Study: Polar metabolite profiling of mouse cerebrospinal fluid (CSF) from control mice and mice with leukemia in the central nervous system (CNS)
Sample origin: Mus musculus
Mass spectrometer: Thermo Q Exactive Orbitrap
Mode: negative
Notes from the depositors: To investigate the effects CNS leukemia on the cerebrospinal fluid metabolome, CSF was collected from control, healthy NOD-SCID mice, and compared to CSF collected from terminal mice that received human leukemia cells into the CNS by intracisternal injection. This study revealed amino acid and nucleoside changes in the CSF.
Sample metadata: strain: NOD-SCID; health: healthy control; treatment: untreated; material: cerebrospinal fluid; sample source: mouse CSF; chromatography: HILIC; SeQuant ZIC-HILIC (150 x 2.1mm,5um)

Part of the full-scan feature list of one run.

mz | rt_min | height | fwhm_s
381.971 | 15.69 | 7.0e5 | 23
141.002 | 15.74 | 2.1e6 | 8
80.965 | 15.77 | 1.1e6 | 33
245.954 | 15.77 | 7.6e5 | 22
444.948 | 15.79 | 2.8e6 | 21
237.125 | 15.79 | 5.5e5 | 214
75.009 | 15.82 | 2.1e6 | 36
141.002 | 15.88 | 3.8e6 | 15
127.004 | 15.88 | 1.0e6 | 18
257.982 | 15.88 | 5.3e5 | 5
184.992 | 15.90 | 1.1e6 | 20
231.992 | 15.93 | 4.3e5 | 16
137.036 | 15.98 | 4.7e5 | 13
147.030 | 16.01 | 5.1e6 | 78
124.040 | 16.07 | 1.5e6 | 46
257.982 | 16.07 | 5.6e5 | 4
214.984 | 16.09 | 6.9e5 | 15
137.036 | 16.12 | 5.0e5 | 8
426.938 | 16.15 | 9.0e5 | 3
88.004 | 16.17 | 1.5e6 | 13
75.009 | 16.20 | 2.2e6 | 20
241.036 | 16.20 | 5.3e5 | 59
137.036 | 16.20 | 4.4e5 | 7
123.999 | 16.23 | 2.2e6 | 16
395.969 | 16.34 | 4.9e6 | 3
396.961 | 16.34 | 2.8e6 | 3
364.991 | 16.34 | 1.3e6 | 3
257.982 | 16.34 | 8.9e5 | 3
96.977 | 16.34 | 5.1e5 | 28
137.036 | 16.34 | 4.8e5 | 42
106.996 | 16.47 | 4.3e6 | 23
397.965 | 16.47 | 4.5e5 | 3
75.009 | 16.50 | 2.0e6 | 16
96.970 | 16.55 | 2.8e6 | 57
94.993 | 16.58 | 5.1e5 | 155
257.982 | 16.61 | 2.4e6 | 3
364.991 | 16.61 | 1.9e6 | 3
362.994 | 16.61 | 1.7e6 | 7
259.985 | 16.61 | 1.0e6 | 3
231.975 | 16.61 | 8.2e5 | 17
276.987 | 16.61 | 7.3e5 | 4
416.947 | 16.61 | 4.7e5 | 4
88.988 | 16.74 | 2.1e6 | 24
172.958 | 16.74 | 1.4e6 | 179
101.024 | 16.74 | 1.0e6 | 48
251.016 | 16.80 | 4.9e5 | 21
96.977 | 16.80 | 4.5e5 | 23
75.009 | 16.82 | 1.9e6 | 27
80.965 | 16.82 | 1.0e6 | 36
127.004 | 16.82 | 9.1e5 | 7
127.999 | 16.82 | 5.0e5 | 18
122.968 | 16.88 | 1.3e6 | 7
127.004 | 16.91 | 8.8e5 | 22
117.019 | 16.93 | 2.0e6 | 45
111.009 | 16.93 | 7.8e5 | 8
140.978 | 16.99 | 5.5e6 | 6
99.009 | 16.99 | 1.5e6 | 35
115.004 | 16.99 | 5.0e5 | 13
157.012 | 17.01 | 7.0e5 | 22
162.967 | 17.01 | 5.5e5 | 6
96.988 | 17.04 | 3.3e6 | 8
219.969 | 17.04 | 1.4e6 | 18
257.982 | 17.04 | 6.3e5 | 5
416.948 | 17.04 | 6.2e5 | 5
182.923 | 17.07 | 1.1e6 | 25
259.961 | 17.07 | 5.6e5 | 12
352.863 | 17.11 | 1.9e6 | 26
230.936 | 17.12 | 2.6e6 | 41
180.926 | 17.12 | 2.6e6 | 44
89.024 | 17.12 | 1.9e6 | 33
162.953 | 17.12 | 1.3e6 | 11
162.967 | 17.12 | 1.2e6 | 11
167.961 | 17.12 | 1.2e6 | 48
288.888 | 17.12 | 7.2e5 | 16
376.907 | 17.12 | 4.9e5 | 13
162.904 | 17.12 | 4.6e5 | 8
150.963 | 17.15 | 1.3e6 | 51
134.973 | 17.15 | 8.7e5 | 51
100.987 | 17.15 | 7.2e5 | 6
228.941 | 17.15 | 6.9e5 | 8
394.853 | 17.15 | 6.0e5 | 15
118.952 | 17.15 | 4.6e5 | 25
484.851 | 17.17 | 4.5e6 | 36
190.955 | 17.17 | 3.9e6 | 46
246.898 | 17.17 | 2.2e6 | 29
164.964 | 17.17 | 1.9e6 | 44
442.865 | 17.17 | 1.8e6 | 32
228.920 | 17.17 | 1.4e6 | 43
826.734 | 17.17 | 1.4e6 | 30
792.245 | 17.17 | 1.2e6 | 24
458.827 | 17.17 | 1.2e6 | 30
508.835 | 17.17 | 1.1e6 | 30
248.895 | 17.17 | 6.9e5 | 21
440.829 | 17.17 | 4.4e5 | 29
416.948 | 17.17 | 4.3e5 | 5
314.900 | 17.20 | 5.0e6 | 31
791.744 | 17.20 | 4.9e6 | 27
401.370 | 17.20 | 4.5e6 | 29
336.901 | 17.20 | 2.6e6 | 37
286.891 | 17.20 | 2.3e6 | 33
547.828 | 17.20 | 1.8e6 | 32
392.855 | 17.20 | 1.6e6 | 33
719.266 | 17.20 | 1.4e6 | 25
873.383 | 17.20 | 1.0e6 | 21
84.991 | 17.20 | 9.7e5 | 41
82.974 | 17.20 | 8.6e5 | 5
354.860 | 17.20 | 7.8e5 | 12
204.971 | 17.20 | 6.5e5 | 41
140.934 | 17.20 | 6.1e5 | 43
74.962 | 17.20 | 6.0e5 | 32
268.910 | 17.20 | 5.8e5 | 35
315.402 | 17.20 | 4.7e5 | 12
683.778 | 17.20 | 4.3e5 | 21
225.969 | 17.20 | 4.3e5 | 5
652.792 | 17.23 | 5.2e6 | 31
272.922 | 17.23 | 5.0e6 | 38
368.384 | 17.23 | 4.2e6 | 31
348.888 | 17.23 | 2.6e6 | 30
402.884 | 17.23 | 2.2e6 | 32
931.697 | 17.23 | 1.8e6 | 30
686.281 | 17.23 | 1.4e6 | 28
190.944 | 17.23 | 9.5e5 | 43
633.797 | 17.23 | 9.2e5 | 27
220.919 | 17.23 | 9.1e5 | 14
878.214 | 17.23 | 9.0e5 | 24
984.178 | 17.23 | 6.5e5 | 21
102.990 | 17.23 | 5.4e5 | 44
145.979 | 17.23 | 4.8e5 | 33
416.900 | 17.23 | 4.2e5 | 17
613.301 | 17.25 | 1.6e6 | 27
614.803 | 17.25 | 1.4e6 | 29
311.931 | 17.25 | 1.3e6 | 16
707.773 | 17.25 | 1.0e6 | 22
91.639 | 17.25 | 8.4e5 | 29
377.903 | 17.25 | 7.3e5 | 14
183.984 | 17.25 | 6.8e5 | 27
356.905 | 17.25 | 6.2e5 | 7
909.714 | 17.25 | 6.1e5 | 21
454.352 | 17.25 | 5.6e5 | 12
771.748 | 17.28 | 5.4e6 | 27
335.900 | 17.28 | 4.9e6 | 37
579.812 | 17.28 | 4.5e6 | 30
877.713 | 17.28 | 4.2e6 | 25
950.692 | 17.28 | 2.2e6 | 21
802.745 | 17.28 | 2.2e6 | 24
970.687 | 17.28 | 1.6e6 | 27
189.943 | 17.28 | 1.5e6 | 46
162.967 | 17.28 | 1.3e6 | 24
692.786 | 17.28 | 1.3e6 | 30
228.944 | 17.28 | 1.1e6 | 42
866.722 | 17.28 | 1.0e6 | 27
813.738 | 17.28 | 1.0e6 | 27
277.925 | 17.28 | 9.9e5 | 28
246.942 | 17.28 | 8.9e5 | 30
898.210 | 17.28 | 8.8e5 | 25
156.955 | 17.28 | 8.2e5 | 30
334.918 | 17.28 | 7.0e5 | 39
100.988 | 17.28 | 6.7e5 | 14
168.962 | 17.28 | 6.5e5 | 48
951.192 | 17.28 | 5.9e5 | 14
82.975 | 17.28 | 5.9e5 | 6
103.413 | 17.28 | 5.3e5 | 29
185.976 | 17.28 | 5.1e5 | 36
79.865 | 17.28 | 4.8e5 | 27
103.411 | 17.28 | 4.5e5 | 27
245.958 | 17.28 | 4.2e5 | 8
348.388 | 17.30 | 4.3e6 | 30
696.778 | 17.30 | 6.8e5 | 24
105.019 | 17.30 | 4.6e6 | 16
908.712 | 17.30 | 4.2e6 | 29
453.851 | 17.30 | 4.1e6 | 29
897.708 | 17.30 | 4.0e6 | 25
296.920 | 17.30 | 3.4e6 | 40
758.758 | 17.30 | 2.9e6 | 32
654.790 | 17.30 | 2.4e6 | 27
526.829 | 17.30 | 2.4e6 | 30
205.966 | 17.30 | 1.3e6 | 24
378.887 | 17.30 | 1.1e6 | 35
760.758 | 17.30 | 9.8e5 | 24
732.095 | 17.30 | 9.0e5 | 13
508.850 | 17.30 | 8.8e5 | 14
294.921 | 17.30 | 8.3e5 | 40
601.807 | 17.30 | 7.9e5 | 23
749.766 | 17.30 | 7.9e5 | 27
792.746 | 17.30 | 7.4e5 | 24
643.799 | 17.30 | 7.4e5 | 4
498.820 | 17.30 | 6.7e5 | 22
944.025 | 17.30 | 5.2e5 | 10
270.942 | 17.30 | 5.1e5 | 31
480.853 | 17.33 | 4.9e6 | 33
844.727 | 17.33 | 4.3e6 | 27
613.803 | 17.33 | 3.2e6 | 30
362.892 | 17.33 | 2.8e6 | 40
441.864 | 17.33 | 2.8e6 | 34
864.723 | 17.33 | 2.6e6 | 29
129.019 | 17.33 | 1.9e6 | 10
271.938 | 17.33 | 1.7e6 | 19
468.856 | 17.33 | 1.7e6 | 33
719.768 | 17.33 | 1.6e6 | 30
228.923 | 17.33 | 1.6e6 | 36
